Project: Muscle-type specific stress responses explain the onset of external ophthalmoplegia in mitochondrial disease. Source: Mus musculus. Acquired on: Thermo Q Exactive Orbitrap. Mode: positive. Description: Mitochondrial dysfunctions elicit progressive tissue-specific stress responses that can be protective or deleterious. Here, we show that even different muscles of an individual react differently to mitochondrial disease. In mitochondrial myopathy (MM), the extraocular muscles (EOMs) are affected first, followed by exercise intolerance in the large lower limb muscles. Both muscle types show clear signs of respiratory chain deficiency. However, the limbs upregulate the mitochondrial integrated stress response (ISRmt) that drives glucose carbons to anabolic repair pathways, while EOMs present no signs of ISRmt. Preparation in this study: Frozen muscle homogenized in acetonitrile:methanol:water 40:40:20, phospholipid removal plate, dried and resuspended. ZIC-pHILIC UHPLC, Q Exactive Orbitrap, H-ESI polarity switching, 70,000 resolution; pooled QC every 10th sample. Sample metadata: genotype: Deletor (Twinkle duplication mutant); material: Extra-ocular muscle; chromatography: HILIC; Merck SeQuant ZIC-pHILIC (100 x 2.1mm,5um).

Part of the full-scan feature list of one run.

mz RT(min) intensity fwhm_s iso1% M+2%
224.092 4.58 9.9e4 23 - -
142.086 4.60 6.7e5 15 - -
204.187 4.60 3.8e5 13 - -
193.134 4.60 2.4e5 37 - -
313.176 4.60 1.4e5 56 - -
136.076 4.60 1.4e5 22 - -
151.087 4.60 1.3e5 18 - -
143.107 4.60 1.0e5 44 - -
229.143 4.60 9.5e4 21 - -
244.154 4.62 1.0e6 18 14 -
145.050 4.62 2.7e5 13 - -
188.092 4.62 1.7e5 28 - -
403.237 4.62 1.4e5 14 - -
187.054 4.64 1.4e5 14 - -
117.055 4.64 1.3e5 16 - -
211.119 4.64 1.2e5 20 - -
274.187 4.64 1.0e5 14 - -
249.144 4.66 1.0e6 16 14 -
149.117 4.66 3.4e5 76 - -
181.053 4.66 3.2e5 13 - -
214.155 4.66 2.6e5 15 - -
129.078 4.66 1.7e5 14 - -
92.017 4.66 1.5e5 13 - -
118.091 4.66 1.3e5 22 - -
215.103 4.66 1.2e5 20 - -
248.113 4.66 1.1e5 16 - -
74.071 4.66 9.3e4 22 - -
130.159 4.68 1.1e6 61 13 -
75.055 4.68 4.7e5 11 - -
130.123 4.68 4.3e5 28 - -
416.212 4.68 9.9e4 18 - -
127.075 4.68 9.5e4 15 - -
137.096 4.68 9.2e4 53 - -
257.150 4.68 9.2e4 43 - -
102.055 4.72 1.1e5 19 - -
138.128 4.74 2.3e6 11 - -
98.024 4.74 2.2e5 8 - -
204.087 4.74 1.9e5 12 - -
245.150 4.74 1.8e5 26 - -
149.023 4.74 1.8e5 64 - -
253.118 4.74 1.7e5 30 - -
339.345 4.74 1.5e5 55 - -
284.331 4.74 1.4e5 23 - -
239.139 4.76 2.0e6 110 - -
190.107 4.76 1.9e6 78 - -
258.074 4.76 1.6e6 19 10 9
320.243 4.76 8.8e5 21 16 -
214.091 4.76 7.4e5 93 - -
90.055 4.76 6.3e5 19 - -
266.139 4.76 5.8e5 13 14 -
158.154 4.76 5.8e5 60 14 -
171.149 4.76 5.2e5 86 11 -
163.133 4.76 5.1e5 89 - -
241.203 4.76 4.0e5 6 - -
311.127 4.76 3.8e5 22 - -
183.102 4.76 3.7e5 95 - -
250.051 4.76 3.6e5 56 - -
217.107 4.76 3.3e5 84 - -
175.108 4.76 3.0e5 25 - -
167.107 4.76 2.6e5 53 - -
181.064 4.76 2.2e5 13 - -
186.076 4.76 1.9e5 19 - -
169.086 4.76 1.9e5 53 - -
171.065 4.76 1.8e5 19 - -
246.115 4.76 1.8e5 20 - -
113.071 4.76 1.7e5 18 - -
139.018 4.76 1.7e5 20 - -
256.166 4.76 1.6e5 53 - -
284.162 4.76 1.5e5 25 - -
214.180 4.76 1.2e5 44 - -
197.154 4.76 1.1e5 28 - -
204.069 4.76 1.1e5 22 - -
124.076 4.76 1.1e5 11 - -
83.049 4.76 1.1e5 20 - -
244.227 4.76 1.1e5 40 - -
55.029 4.76 1.1e5 23 - -
182.154 4.76 9.6e4 25 - -
189.149 4.76 9.2e4 12 - -
134.027 4.78 2.1e6 16 5 -
160.133 4.78 1.2e6 39 10 -
323.181 4.78 5.2e5 23 20 -
461.211 4.78 4.6e5 16 23 -
221.116 4.78 3.5e5 19 - -
228.196 4.78 3.2e5 92 - -
401.114 4.78 2.9e5 15 - -
198.186 4.78 2.8e5 41 - -
236.113 4.78 2.0e5 18 - -
137.081 4.78 1.8e5 15 - -
195.077 4.78 1.5e5 22 - -
191.048 4.78 1.5e5 14 - -
88.022 4.78 1.4e5 14 - -
201.112 4.78 1.3e5 35 - -
182.081 4.78 1.3e5 15 - -
171.138 4.78 1.2e5 37 - -
157.097 4.78 1.1e5 20 - -
223.133 4.78 1.1e5 51 - -
186.222 4.80 1.2e5 34 - -
286.103 4.80 1.1e5 15 - -
265.176 4.80 9.9e4 15 - -
59.061 4.82 1.7e6 11 4 -
181.026 4.82 2.3e5 5 - -
98.024 4.82 1.7e5 13 - -
304.318 4.82 1.7e5 8 - -
72.044 4.82 1.2e5 40 - -
390.223 4.82 1.1e5 19 - -
220.206 4.82 1.1e5 15 - -
252.163 4.83 1.0e6 18 14 -
90.055 4.83 6.1e5 26 - -
72.081 4.83 3.4e5 76 - -
331.002 4.83 1.7e5 106 - -
220.204 4.83 1.3e5 19 - -
98.060 4.83 9.5e4 34 - -
104.107 4.85 2.0e5 8 - -
204.187 4.85 1.4e5 9 - -
211.133 4.85 1.1e5 51 - -
85.065 4.87 1.9e5 13 - -
232.165 4.87 1.8e5 22 - -
158.081 4.89 5.0e5 76 - -
240.102 4.89 3.3e5 14 20 -
230.175 4.89 1.1e5 42 - -
232.142 4.91 2.3e5 20 - -
85.028 4.91 1.4e5 13 - -
110.060 4.93 2.9e5 14 - -
122.081 4.93 2.4e5 13 - -
129.066 4.93 9.3e4 7 - -
210.170 4.93 9.3e4 47 - -
83.060 4.95 2.4e6 15 - -
260.095 4.95 2.3e5 15 - -
391.284 4.95 1.7e5 57 - -
165.091 4.95 1.2e5 47 - -
127.087 4.95 1.2e5 12 - -
206.102 4.95 1.1e5 23 - -
182.048 4.97 4.2e5 27 - -
246.134 4.97 1.1e5 54 - -
132.066 4.99 4.3e5 69 - -
276.127 4.99 2.9e5 23 - -
158.093 4.99 1.4e5 19 - -
212.237 5.01 1.5e5 29 - -
400.244 5.01 1.0e5 43 - -
315.158 5.01 1.0e5 18 - -
261.181 5.03 1.4e5 19 - -
120.066 5.03 1.2e5 20 - -
213.098 5.05 9.5e5 83 - -
143.070 5.05 4.0e5 23 - -
205.118 5.07 5.1e5 28 - -
113.035 5.07 3.1e5 14 - -
255.145 5.07 2.4e5 33 - -
147.065 5.09 4.4e5 15 - -
234.077 5.09 3.5e5 18 - -
194.085 5.11 1.6e6 82 - -
376.233 5.11 8.3e5 46 28 -
253.128 5.11 6.2e5 14 - -
240.142 5.11 2.5e5 96 - -
304.314 5.11 1.7e5 12 - -
243.159 5.11 1.4e5 28 - -
214.099 5.11 1.4e5 32 - -
129.055 5.11 1.2e5 40 - -
238.093 5.11 1.1e5 12 - -
420.134 5.11 9.8e4 12 - -
59.061 5.13 1.7e6 27 3 -
329.005 5.13 4.8e5 147 - -
265.128 5.13 3.4e5 32 - -
229.107 5.13 3.0e5 23 - -
282.155 5.13 2.3e5 25 - -
91.054 5.13 2.2e5 36 - -
73.065 5.13 2.2e5 70 - -
252.108 5.13 2.1e5 16 - -
209.154 5.13 1.8e5 145 - -
118.123 5.13 1.1e5 9 - -
180.159 5.13 1.1e5 12 - -
247.118 5.15 2.3e5 28 - -
261.170 5.15 9.6e4 16 - -
86.096 5.17 3.7e5 20 - -
304.282 5.17 2.0e5 13 - -
274.165 5.17 9.9e4 23 - -
83.060 5.19 2.3e6 12 - -
178.053 5.19 1.4e6 22 9 -
171.042 5.19 1.5e5 22 - -
103.050 5.20 2.6e5 15 - -
225.148 5.20 9.7e4 32 - -
260.150 5.24 1.4e5 26 - -
200.092 5.24 1.1e5 34 - -
171.076 5.26 1.8e6 34 10 -
82.053 5.26 9.7e5 30 - -
147.065 5.26 8.6e5 17 - -
119.070 5.26 5.2e5 21 - -
419.131 5.26 4.1e5 36 - -
87.044 5.26 3.1e5 24 - -
257.113 5.26 2.2e5 19 - -
179.118 5.26 2.0e5 23 - -
89.060 5.26 1.8e5 30 - -
168.066 5.26 1.2e5 9 - -
126.022 5.26 1.1e5 7 - -
230.139 5.28 1.5e6 20 15 -
136.022 5.28 4.1e5 8 - -
246.145 5.28 2.8e5 41 - -
73.028 5.28 2.2e5 16 - -
168.033 5.28 1.5e5 22 - -
154.086 5.28 9.8e4 20 - -
268.123 5.30 7.5e5 22 - -
